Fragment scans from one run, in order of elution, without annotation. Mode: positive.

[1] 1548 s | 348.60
  Ion m/z      Int.
-------------------
  57.0673        36
  57.0694        35
  69.0682        29
  73.0439        29
  73.0463        25
  95.0814        27
 109.0997        26
 123.1140        33
 192.0953        39
 210.1090       100
 210.1131        75
 235.0557        33
 326.9590        65
 326.9641       100
 326.9768        36
 327.0783        69
 328.9674        36
 340.3617        25
 340.3876        34
 340.3928        29
 340.3979        35
 341.2713        25

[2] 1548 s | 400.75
  Ion m/z      Int.
-------------------
  57.0694        56
  73.0463        43
  81.0682        43
 109.0982        66
 129.0515        44
 164.9173        48
 184.8874        69
 215.1260        50
 283.2614       100
 283.2662        82
 311.2892        62
 311.2966        78
 311.3015        54
 327.0733        70
 327.0834        83
 369.1281        59
 383.3357        46
 385.2896        41
 386.9364        43
 387.2457        41
 399.1707        58
 399.1791        76

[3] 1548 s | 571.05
  Ion m/z      Int.
-------------------
 133.0853        17
 164.9191        19
 327.2053        17
 507.3626        17
 511.3736        21
 515.2603        20
 517.3815        19
 523.3602       100
 524.3627        40
 525.3693        30
 531.2482        19
 531.2612        24
 531.3906        20
 533.2659        20
 533.3599        48
 534.3460        22
 545.3442        77
 546.3413        35
 546.3643        26
 547.3524        28
 549.3346        20
 561.3264        24

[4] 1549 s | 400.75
  Ion m/z      Int.
-------------------
  57.0683        59
  67.0532        53
  73.0463        47
  95.0841        52
 109.0953        50
 109.1012        82
 164.9173        52
 184.8855        75
 184.8913        68
 283.2591        95
 283.2638       100
 311.2892        85
 311.2966        47
 311.3040        47
 327.0783        93
 327.0834        65
 383.3329        55
 386.9281        47
 386.9336        48
 399.1622        47
 399.1763        51
 399.1847        53

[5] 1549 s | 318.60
  Ion m/z      Int.
-------------------
  57.0694        26
  67.0520        11
  69.0694        15
  71.0823        11
  81.0669        11
  88.0741        39
  95.0882        15
 135.0406        51
 135.0504        14
 136.0441        11
 153.0668        13
 161.0943       100
 162.0990        13
 232.0735        17
 311.1677        25
 311.2866        23
 311.3088        18
 312.3301        80
 312.3599        76
 313.2761        13
 313.3258        26
 313.3655        18

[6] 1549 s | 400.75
  Ion m/z      Int.
-------------------
  57.0694        40
  71.0835        39
  73.0450        54
 107.0841        45
 109.0982        52
 109.1011        55
 121.1005        39
 123.1108        40
 123.1140        37
 164.9154        39
 283.2542        47
 283.2590        59
 283.2661       100
 311.2866        46
 311.2915        56
 311.2989        52
 327.0681        43
 327.0757        65
 327.0807        65
 327.0858        49
 369.1252        53
 399.1789        52

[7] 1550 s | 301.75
  Ion m/z      Int.
-------------------
  55.0535        11
  57.0323        10
  57.0683        19
  57.0704        18
  67.0520        13
  67.0554        11
  69.0694        21
  71.0835        14
  81.0682        11
  81.0707        10
  83.0840        16
  91.0526        12
  95.0841        16
 109.0938        11
 109.0982        11
 131.0847        14
 135.0422        52
 154.1211        11
 161.0943       100
 177.0544        11
 298.3028        11
 298.3125        12

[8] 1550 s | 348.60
  Ion m/z      Int.
-------------------
  57.0672        54
  57.0704        26
  95.0813        30
  95.0854        40
 109.0982        33
 203.0513        32
 210.1008        42
 210.1089       100
 210.1150        57
 235.0513        27
 326.9665        97
 326.9741        58
 326.9792        39
 327.0681        26
 327.0757        59
 327.0833        46
 327.9674        53
 328.0716        33
 328.0818        31
 328.9520        26
 328.9622        35
 340.3926        37

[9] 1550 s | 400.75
  Ion m/z      Int.
-------------------
  57.0683        61
  81.0695        48
  95.0813        44
 109.0982        75
 111.0423        66
 164.9172        46
 184.8855        54
 184.8893        55
 283.2566        81
 283.2637       100
 311.2890        68
 311.2940        54
 311.3014        56
 327.0706        56
 327.0757        91
 327.0807        92
 373.2226        49
 383.3190        54
 385.2894        50
 386.9334        55
 399.1761        57
 399.1817        63

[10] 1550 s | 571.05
  Ion m/z      Int.
-------------------
 133.0869        25
 184.8874        21
 499.2371        24
 511.3734        18
 515.2505        25
 522.5959        19
 523.3664       100
 524.3817        29
 525.3562        19
 525.3723        18
 531.2512        34
 531.3936        19
 532.2612        26
 533.2527        24
 533.3597        45
 545.3440        79
 545.4030        19
 546.3542        22
 547.2208        22
 547.3554        25
 551.3334        21
 561.3129        20

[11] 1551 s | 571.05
  Ion m/z      Int.
-------------------
 133.0819        27
 512.3796        25
 523.3561       100
 523.3625        75
 524.3618        37
 525.3685        26
 531.2312        38
 531.2441        39
 531.2506        30
 532.2574        27
 533.2586        31
 533.2651        62
 533.3526        51
 533.3624        36
 533.3753        43
 545.3237        37
 545.3369        84
 545.3958        29
 546.3372        27
 546.3503        29
 547.3384        33
 549.3271        27

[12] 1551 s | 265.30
  Ion m/z      Int.
-------------------
  55.0534         9
  57.0682        25
  67.0530         5
  69.0670         7
  69.0693         6
  71.0835         9
  81.0668         5
  81.0706         7
  83.0851         5
  88.0727        14
 102.0869         9
 102.0897        16
 102.0926         6
 109.0995         6
 116.1029         5
 116.1060         5
 133.0997         5
 158.1500         5
 256.2631       100
 256.2878         5
 257.2618        13
 257.2664        16

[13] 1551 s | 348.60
  Ion m/z      Int.
-------------------
  57.0661        23
  57.0682        39
  73.0437        23
  81.0681        21
  81.0706        23
  95.0826        32
  98.9819        28
 109.0981        22
 210.1066       100
 210.1168        39
 235.0510        31
 326.9611        66
 326.9737        42
 327.0778        39
 327.0854        23
 327.9670        34
 328.9542        27
 328.9694        22
 338.3492        25
 340.3637        23
 340.3922        27
 340.3974        22

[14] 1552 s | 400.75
  Ion m/z      Int.
-------------------
  57.0693        49
  69.0670        64
  73.0449        50
  81.0681        42
  95.0840        67
 109.0966        48
 109.0995        51
 109.1025        43
 184.8852        67
 215.1277        37
 283.2586       100
 283.2657        53
 311.2887        50
 311.2961        47
 327.0702        40
 327.0778        65
 381.2600        38
 385.2339        40
 386.9302        56
 386.9413        48
 399.1672        51
 399.1728        56

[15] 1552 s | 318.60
  Ion m/z      Int.
-------------------
  57.0683        48
  60.0773        16
  69.0670        14
  71.0847        15
  81.0694        12
  88.0741        90
  89.0570        14
  95.0854        19
 105.0312        11
 109.0981        24
 135.0422        69
 161.0942       100
 162.0989        17
 177.0580        11
 232.0734        23
 311.1625        26
 311.2938        39
 312.3275        86
 312.3622        69
 313.2685        13
 313.3306        29
 313.3629        25

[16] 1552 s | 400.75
  Ion m/z      Int.
-------------------
  57.0672        62
  57.0693        71
  69.0670        37
  71.0847        52
  89.0583        51
  95.0826        39
 109.0967        73
 109.0996        73
 109.1025        49
 111.0422        63
 129.0529        44
 149.0210        44
 171.1347        48
 283.2612       100
 283.2682        56
 283.2730        36
 311.2888        56
 311.2988        43
 327.0780        73
 327.0831        66
 373.2441        41
 399.1787        46

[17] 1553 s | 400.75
  Ion m/z      Int.
-------------------
  81.0682        62
  95.0840        52
 109.0967        58
 111.0407        62
 184.8853        50
 283.2564        71
 283.2612       100
 283.2659        91
 283.2706        53
 311.2913        73
 311.2963        52
 327.0755        87
 327.0806        79
 369.1196        58
 373.2305        56
 383.3215        48
 386.9277        78
 387.2481        51
 399.1646        49
 399.1759        73
 399.1815        61
 399.1871        50

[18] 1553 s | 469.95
  Ion m/z      Int.
-------------------
  57.0683        52
 109.0996        30
 164.9171        37
 184.8853        50
 327.0831        33
 383.1402        36
 387.1127        31
 400.9870        29
 439.2104        52
 441.2929       100
 443.1675        47
 443.1852        73
 443.2030        63
 443.3360        63
 444.3149        29
 451.3078        31
 457.3250        53
 457.3400        60
 459.1762        76
 465.3091        30

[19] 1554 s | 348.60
  Ion m/z      Int.
-------------------
  57.0672        57
  57.0704        32
  69.0670        21
  73.0426        21
  73.0462        30
  95.0827        26
 109.0996        30
 192.0971        25
 203.0533        21
 210.1089        77
 210.1150        55
 326.9664       100
 326.9740        37
 327.0730        28
 327.0781        46
 327.9622        29
 327.9673        26
 327.9724        38
 328.0792        23
 328.9544        25
 340.3873        22
 340.3951        30

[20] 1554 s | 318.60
  Ion m/z      Int.
-------------------
  57.0683        33
  69.0694        14
  71.0847        14
  81.0669        12
  83.0839        12
  88.0741        58
  89.0557        10
  95.0813        14
 109.1011        11
 135.0406        41
 161.0943       100
 162.0936        10
 177.0525        10
 215.0229         9
 232.0756        28
 311.1626        22
 311.2889        32
 312.3251        63
 312.3598        69
 313.3257        19
 313.3530        15
 313.3680        14

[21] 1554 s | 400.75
  Ion m/z      Int.
-------------------
  57.0693        51
  67.0520        41
 109.0982        59
 109.1026        50
 184.8873        56
 215.1279        44
 283.2589       100
 283.2683        76
 311.2914        84
 311.2988        54
 326.9664        48
 327.0730        83
 327.0807        92
 327.0857        48
 369.1251        40
 383.3106        43
 385.2810        46
 385.2948        40
 386.9306        68
 386.9416        43
 399.1760        49
 399.1872        46

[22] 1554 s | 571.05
  Ion m/z      Int.
-------------------
 164.9154        12
 515.2503        39
 516.2513        14
 523.3662        19
 524.3591        13
 531.2382        18
 531.2640        17
 532.2513        11
 533.2590       100
 534.2580        40
 535.2676        12
 537.2181        13
 537.2408        13
 545.3340        22
 545.3570        21
 546.3540        11
 547.2338        11
 547.3586        11
 555.2428        65
 556.2390        28

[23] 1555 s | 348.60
  Ion m/z      Int.
-------------------
  57.0693        39
  69.0682        29
  73.0450        27
  95.0826        29
  95.0868        27
 192.0951        35
 210.1027        51
 210.1109       100
 235.0555        31
 326.9663        90
 326.9765        35
 327.0780        48
 327.0831        39
 327.9622        31
 327.9672        27
 328.9569        27
 328.9646        31
 340.3614        30
 340.3951        35
 341.2451        41
 341.2503        31
 341.2581        28

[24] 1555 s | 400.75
  Ion m/z      Int.
-------------------
  57.0672        56
  57.0693        51
  73.0462        90
 109.0981        63
 125.0922        60
 184.8873        57
 283.2541        56
 283.2612        98
 283.2659        94
 283.2706        47
 311.2889        90
 327.0704        53
 327.0780       100
 383.3243        52
 385.2865        47
 386.9250        55
 386.9333        71
 386.9388        53
 399.1675        58
 399.1759        63
 399.1815        88
 399.1871        60

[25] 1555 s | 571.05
  Ion m/z      Int.
-------------------
 133.0852        27
 177.1104        18
 327.2025        13
 515.2438        45
 516.2545        24
 523.3469        14
 523.3661        15
 531.2542        17
 531.3804        11
 533.2590       100
 534.2546        38
 534.2741        38
 535.2610        11
 537.2245        16
 545.3470        14
 545.3667        11
 555.2394        64
 556.2454        36

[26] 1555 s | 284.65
  Ion m/z      Int.
-------------------
  55.0513        20
  57.0683       100
  67.0508        12
  69.0670        17
  71.0835        29
  74.0575        20
  81.0682        17
  83.0852        12
  88.0741        84
  88.0820        12
  95.0826        14
  97.1000        12
 102.0898        55
 109.0996        11
 116.1060        21
 201.0459        17
 250.9672        16
 266.9961        24
 267.0007        20
 279.0853        11
 279.0924        14
 279.0971        11

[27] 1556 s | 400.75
  Ion m/z      Int.
-------------------
  57.0672        37
  81.0694        37
  95.0854        50
 109.0981        50
 109.1025        48
 164.9189        55
 184.8873        38
 283.2541        41
 283.2635       100
 283.2683        48
 311.2864        37
 311.2963        59
 311.3037        43
 326.9638        41
 327.0806        64
 383.3271        42
 385.3003        48
 386.9222        36
 386.9305        41
 399.1703        42
 399.1787        47
 399.1871        45

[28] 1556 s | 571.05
  Ion m/z      Int.
-------------------
 515.2502        34
 516.2417        16
 517.2469         9
 523.3597        11
 531.2380        13
 532.2642         9
 533.2557       100
 534.2514        31
 535.2740         8
 537.2277        13
 538.2336         8
 545.3470        10
 547.3519         7
 555.2361        56
 556.2454        21
 557.2391        10

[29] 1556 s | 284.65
  Ion m/z      Int.
-------------------
  55.0524        19
  55.0555        18
  57.0682       100
  67.0530        11
  69.0693        19
  71.0823        24
  74.0574        21
  81.0681        12
  83.0813        12
  88.0740        65
 102.0883        62
 102.0912        40
 116.1029        17
 116.1060        19
 201.0417        21
 201.0477        13
 201.0517        18
 250.9670        25
 250.9759        11
 266.9982        24
 279.0875        17
 279.0922        18

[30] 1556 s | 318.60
  Ion m/z      Int.
-------------------
  57.0693        35
  69.0681        23
  71.0823        16
  88.0740        46
  88.0767        30
 109.0995        17
 135.0437        58
 161.0941       100
 232.0732        28
 232.0797        21
 311.1624        43
 311.2887        22
 311.2936        26
 312.3174        44
 312.3323        93
 312.3397        57
 312.3496        47
 312.3621        62
 312.3670        49
 313.3254        17
 313.3329        21
 313.3652        22

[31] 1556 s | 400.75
  Ion m/z      Int.
-------------------
  57.0682        96
  57.0704        64
  69.0670        50
  73.0449        87
  95.0840        54
 109.0995        77
 109.1039        50
 184.8852        66
 215.1236        53
 283.2516        79
 283.2563       100
 283.2610        95
 283.2681        98
 327.0778        76
 327.0829        97
 373.2385        52
 383.2801        59
 383.3296        55
 385.2228        57
 386.9302        56
 386.9358        63
 399.1812        76

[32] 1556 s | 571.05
  Ion m/z      Int.
-------------------
 133.0851        26
 177.1102         9
 515.2499        29
 516.2477        12
 523.3722         9
 525.3588         6
 531.2474        13
 532.2380        11
 532.2574         7
 533.2262         8
 533.2554       100
 534.2608        34
 535.2574         7
 537.2306        12
 538.2365         9
 545.3434        14
 555.2357        56
 555.2688         9
 556.2352        20

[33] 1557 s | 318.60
  Ion m/z      Int.
-------------------
  55.0524        21
  57.0693        32
  83.0839        20
  88.0740        42
 109.0995        28
 135.0405        51
 135.0502        18
 161.0941        98
 232.0732        39
 311.1549        19
 311.1624        33
 311.2812        16
 311.2911        28
 311.2986        26
 312.3298        75
 312.3372        46
 312.3546        74
 312.3621       100
 313.3230        19
 313.3329        19
 313.3528        19
 313.3677        29

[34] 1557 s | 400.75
  Ion m/z      Int.
-------------------
  73.0461        52
  95.0840        58
 109.0966        50
 109.0995        70
 109.1025        43
 111.0407        41
 111.0436        41
 164.9188        43
 184.8871        58
 283.2539        50
 283.2634       100
 311.2862        51
 311.2936        62
 327.0728        67
 327.0829        57
 381.2628        40
 386.9302        49
 386.9358        48
 399.1700        43
 399.1756        83
 399.1812        75
 399.1925        50

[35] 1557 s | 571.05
  Ion m/z      Int.
-------------------
 133.0819         9
 515.2435        43
 515.2754        12
 516.2446        18
 523.3626        10
 531.2409        15
 533.2554       100
 534.2673        39
 535.2574        10
 537.2176        15
 537.2371        14
 545.3467        10
 555.2357        69
 555.3019         9
 556.2385        23
 556.2517        21
 557.2421         8

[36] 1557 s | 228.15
  Ion m/z      Int.
-------------------
  55.0524        93
  57.0682       100
  67.0519        50
  69.0681        48
  77.0382        52
  79.0534        41
  81.0669        44
  88.0740        51
  93.0675        40
  95.0840        59
 102.0883        39
 105.0671        41
 107.0811        41
 107.0825        41
 107.0854        44
 119.0835        37
 121.0988        47
 155.0704        37
 207.0292        56
 207.0332        57
 215.1236        41
 215.1298        49

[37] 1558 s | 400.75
  Ion m/z      Int.
-------------------
  57.0682        64
  57.0704        52
  95.0840        52
 109.0981        74
 109.1010        83
 164.9207        54
 184.8872        53
 200.8627        50
 215.1257        52
 283.2587       100
 283.2657        97
 283.2728        65
 311.2887        65
 311.2986        97
 327.0804        94
 327.0855        69
 381.2655        62
 385.2339        69
 386.9275        52
 386.9413        59
 399.1757        65
 399.1841        74

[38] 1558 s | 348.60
  Ion m/z      Int.
-------------------
  57.0661        42
  57.0682        42
  69.0681        28
  73.0462        26
 123.1138        28
 184.8833        24
 203.0511        32
 210.1087        85
 326.9509        27
 326.9585        83
 326.9636       100
 326.9839        25
 327.0677        31
 327.0753        52
 327.0804        52
 327.9594        30
 327.9645        47
 328.9567        35
 328.9618        45
 331.2113        29
 340.4000        41
 341.2475        25

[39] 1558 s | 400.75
  Ion m/z      Int.
-------------------
  95.0826        43
 109.0995        60
 111.0407        50
 164.9225        65
 184.8853        74
 184.8910        60
 215.1298        45
 283.2634        94
 283.2681       100
 283.2728        45
 311.2912        78
 311.2986        93
 327.0703        60
 327.0804        93
 327.0880        56
 369.1221        65
 385.2339        52
 386.9247        54
 386.9330        84
 399.1700        66
 399.1757        80
 399.1897        67

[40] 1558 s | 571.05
  Ion m/z      Int.
-------------------
 499.2429         9
 515.2499        41
 515.2754         8
 516.2478        13
 523.3723        11
 531.2474        22
 532.2542        13
 533.2327         8
 533.2619       100
 534.2640        39
 535.2607         8
 537.2209        14
 538.2235         8
 555.2391        71
 556.2484        22
 557.2388         8

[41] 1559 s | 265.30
  Ion m/z      Int.
-------------------
  55.0523         6
  57.0682        23
  57.0735         6
  69.0692         6
  71.0810         5
  71.0846         7
  81.0681         5
  88.0740        13
  93.0687         4
  95.0839         6
 102.0882         8
 102.0925         7
 109.1009         5
 121.1002         6
 158.1517         7
 256.2652       100
 256.2854         8
 256.2966         5
 257.2617        12
 257.2662        13
 257.2774         5
 258.2736         4

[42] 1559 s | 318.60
  Ion m/z      Int.
-------------------
  55.0513        12
  57.0714        31
  69.0669        14
  71.0822        13
  88.0753        32
  95.0839        13
 105.0310        11
 109.1024        17
 135.0420        60
 136.0455        12
 161.0940       100
 162.0951        12
 204.0804        12
 232.0709        26
 311.1621        24
 311.2884        23
 312.3271        72
 312.3519        67
 312.3643        62
 313.2705        11
 313.3302        19
 313.3550        21

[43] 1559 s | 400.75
  Ion m/z      Int.
-------------------
  73.0449        48
  89.0595        44
  95.0811        69
  95.0839        50
 109.0994        71
 109.1024        52
 123.1137        43
 164.9205        43
 184.8870        50
 184.8908        41
 215.1276        53
 283.2584       100
 283.2632        90
 311.2884        54
 311.2959        50
 311.3008        63
 327.0725        52
 327.0776        68
 369.1272        40
 386.9272        52
 399.1753        58
 399.1866        75

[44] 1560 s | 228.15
  Ion m/z      Int.
-------------------
  55.0534       100
  57.0682        97
  67.0530        56
  69.0669        42
  69.0692        47
  77.0369        80
  79.0508        42
  79.0558        43
  81.0668        54
  81.0693        54
  88.0726        65
  88.0753        65
  91.0524        45
  93.0674        48
  95.0825        58
 105.0684        48
 119.0850        59
 121.1002        43
 191.0010        54
 207.0310        70
 215.1214        51
 215.1255        62

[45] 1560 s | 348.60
  Ion m/z      Int.
-------------------
  57.0671        35
  57.0693        63
  69.0681        31
  73.0449        27
  81.0693        29
  95.0811        33
  95.0839        36
  98.9833        36
 109.0980        28
 210.1085       100
 210.1126        81
 267.0003        26
 326.9659        94
 326.9735        87
 326.9836        32
 327.0725        49
 327.0776        42
 327.0827        49
 327.9591        34
 328.9666        27
 340.3920        26
 340.3997        29

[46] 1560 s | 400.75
  Ion m/z      Int.
-------------------
  57.0682        60
  69.0692        50
  73.0461        44
  95.0825        43
 109.0980        45
 121.1033        41
 164.9187        49
 184.8851        55
 283.2632       100
 311.2983        49
 311.3058        50
 327.0776        81
 327.0827        60
 381.3200        53
 383.3293        45
 385.2336        46
 385.2887        49
 386.9272        56
 386.9355        63
 386.9410        61
 399.1781        63
 399.1837        84

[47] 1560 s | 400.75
  Ion m/z      Int.
-------------------
  57.0682        68
  71.0822        56
  73.0461        57
  81.0706        73
 109.0965        68
 109.1009        85
 164.9187        54
 184.8851        61
 283.2585        80
 283.2632       100
 311.2935        75
 311.2984        61
 327.0751        95
 327.0827        75
 385.2943        61
 386.9245        61
 386.9300        93
 386.9383        90
 387.2504        71
 399.1754        68
 399.1810        72
 399.1894        58

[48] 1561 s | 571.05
  Ion m/z      Int.
-------------------
 133.0866         7
 184.8870         5
 515.2464        14
 516.2474         9
 523.3527         6
 531.2309         7
 531.2601         7
 533.2810       100
 534.2800        44
 535.2896         8
 537.2336         6
 545.3464         5
 547.2330         6
 549.2479         9
 555.2321        17
 556.2382        13

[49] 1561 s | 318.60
  Ion m/z      Int.
-------------------
  57.0693        29
  69.0669        14
  71.0834        20
  81.0681        16
  88.0740        21
  95.0825        16
 109.0995        14
 135.0436        57
 161.0941       100
 162.0970        22
 177.0541        13
 204.0745        14
 215.0247        15
 232.0731        31
 311.1597        29
 311.2860        22
 311.2984        24
 312.1659        14
 312.3296        84
 312.3594        65
 313.3278        23
 313.3600        18

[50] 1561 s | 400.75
  Ion m/z      Int.
-------------------
  57.0682        89
  69.0681        61
  73.0437        60
  89.0595        52
 109.0995        59
 184.8832        61
 184.8889        55
 283.2585       100
 283.2632        93
 311.2910        71
 311.2959        70
 327.0700        63
 327.0751        85
 327.0802        58
 383.3293        56
 385.2309        61
 385.2998        51
 386.9273        58
 386.9355        78
 399.1642        58
 399.1726        59
 399.1782        78

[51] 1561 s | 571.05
  Ion m/z      Int.
-------------------
 133.0834        11
 164.9187         4
 177.1083         4
 371.2313         4
 515.2401         8
 516.2538         5
 523.3751         5
 531.2438         8
 531.3701         4
 532.2700         4
 533.2778       100
 534.2832        40
 535.2798         7
 537.2238         4
 547.2330         4
 549.2347         6
 549.2512         9
 550.2518         5
 555.2454        16
 556.2415         8
 561.3884         5

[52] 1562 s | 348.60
  Ion m/z      Int.
-------------------
  57.0682        36
  57.0703        34
  73.0437        35
  81.0656        21
  81.0681        22
 192.0949        24
 210.1066       100
 210.1147        50
 235.0488        21
 326.9508        24
 326.9635        76
 326.9686        87
 326.9864        23
 327.0752        35
 327.9593        22
 327.9644        39
 328.9516        25
 328.9592        37
 328.9643        25
 340.3559        21
 340.3870        24
 340.3973        23

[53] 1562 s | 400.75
  Ion m/z      Int.
-------------------
  57.0682        50
  67.0542        59
  73.0449        49
  73.0473        54
 109.0995        50
 109.1024        44
 164.9170        52
 184.8890        49
 283.2610       100
 284.2660        42
 311.2861        51
 311.2911        73
 311.2985        47
 327.0752        77
 369.1193        52
 383.3212        43
 383.3350        45
 385.2310        45
 385.2393        43
 386.9274        53
 399.1755        59
 399.1840        67

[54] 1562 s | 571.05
  Ion m/z      Int.
-------------------
 133.0835         5
 515.2562         5
 516.2700         3
 521.3540         3
 523.3657         5
 523.6066         3
 531.2279         6
 531.2570         5
 531.3799         3
 532.2703         3
 533.2358         3
 533.2844       100
 533.3201         6
 534.2866        36
 535.2865         7
 537.2240         3
 545.3400         4
 547.2332         4
 549.2514         7
 550.2487         5
 555.2290         6
 556.2483         4

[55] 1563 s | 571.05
  Ion m/z      Int.
-------------------
 133.0851         3
 184.8871         3
 327.1996         3
 499.2459         3
 515.2434         5
 517.3582         3
 522.6144         3
 523.3593         5
 531.2538         4
 532.2605         3
 532.3868         3
 533.2520        13
 533.2812       100
 534.2834        26
 535.2800         6
 535.2930         6
 545.3367         3
 547.2332         4
 549.2481        11
 550.2618         3
 555.2257         4
 564.1694         3

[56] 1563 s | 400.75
  Ion m/z      Int.
-------------------
  57.0682        66
  81.0681        56
  95.0826        63
 109.0995        72
 164.9188        57
 184.8852        54
 184.8890        77
 283.2586       100
 283.2633        87
 283.2681        80
 311.2911        85
 311.2986        92
 311.3035        50
 327.0727        57
 327.0778        77
 327.0829        60
 383.3378        56
 385.2366        74
 386.9275        74
 386.9330        70
 399.1756        76
 399.1840        76

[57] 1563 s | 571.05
  Ion m/z      Int.
-------------------
 133.0851         4
 184.8852         4
 515.2531         6
 515.2657         4
 515.3518         4
 517.3583         5
 522.5984         4
 523.3561         4
 531.2571         5
 531.3865         4
 533.2780       100
 534.2575         5
 534.2867        38
 535.2833         8
 545.3499         6
 547.2267         4
 549.2548         9
 550.2652         4
 555.2324         5
 555.2489         4
 564.1594         5
 566.1518         4

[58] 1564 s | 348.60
  Ion m/z      Int.
-------------------
  55.0523        21
  57.0693        97
  69.0681        23
  73.0437        20
  89.0569        21
  98.9819        60
 109.0981        22
 149.0192        20
 149.0226        32
 210.1087       100
 235.0467        21
 326.9585        34
 326.9636        66
 326.9686        43
 326.9788        24
 327.0651        31
 327.0727        32
 327.0778        34
 327.0930        22
 327.9670        25
 340.3870        21
 340.3948        23

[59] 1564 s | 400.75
  Ion m/z      Int.
-------------------
  57.0682        74
  69.0693        41
  73.0461        66
  95.0839        65
 109.0995        65
 111.0421        52
 164.9170        40
 184.8871        52
 215.1257        42
 283.2610       100
 311.2886        80
 311.2961        57
 327.0753        64
 369.1221        42
 373.2357        46
 385.2256        56
 385.2338        54
 385.2421        43
 386.9330        67
 386.9385        45
 399.1756        44
 399.1812        42

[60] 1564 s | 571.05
  Ion m/z      Int.
-------------------
  89.0556         5
 133.0851         5
 184.8852         5
 200.8606         4
 515.2657         6
 517.3583         4
 522.5984         4
 523.3657         6
 531.2441         7
 532.2703         5
 533.2812       100
 534.2834        33
 535.2833         7
 545.3499         5
 547.2300         4
 549.2515         8
 550.2521         4
 561.3754         6
 564.1628         7

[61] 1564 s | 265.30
  Ion m/z      Int.
-------------------
  55.0534        11
  57.0693        27
  71.0846         8
  74.0587         5
  81.0681         6
  88.0740        12
  95.0840         9
 102.0898        10
 109.1025         5
 116.1045         5
 119.0835         5
 157.0996         6
 158.1500         6
 255.2327         5
 256.2632       100
 256.2789        14
 256.2834         7
 256.2901         7
 256.2946         6
 257.2619        12
 257.2664        19
 257.2709        12

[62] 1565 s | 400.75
  Ion m/z      Int.
-------------------
  57.0672        50
  57.0693        50
  71.0870        58
  73.0450        51
  95.0826        78
 109.0995        66
 164.9207        56
 184.8891        76
 283.2587        95
 283.2634       100
 311.2912        68
 311.2961        48
 311.3011        56
 327.0728        66
 327.0829        95
 383.3241        51
 385.2339        79
 385.2918        45
 385.3056        51
 386.9413        61
 399.1673        50
 399.1785        83

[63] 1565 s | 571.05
  Ion m/z      Int.
-------------------
 133.0835         6
 499.2366         6
 515.2627         6
 522.5954         7
 523.3658         9
 531.2475         9
 533.2814       100
 534.2868        38
 535.2640         7
 535.2900        12
 545.3369         6
 547.2137         7
 549.2483        12
 550.2555         7
 559.3053         5
 564.1529        11
 564.1696         8
 566.1653         8

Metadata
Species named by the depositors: Water
Sample: method: pre-defined method, reversed-phase LC-HRMS; material: river water passive sampler extract
Keywords: Network
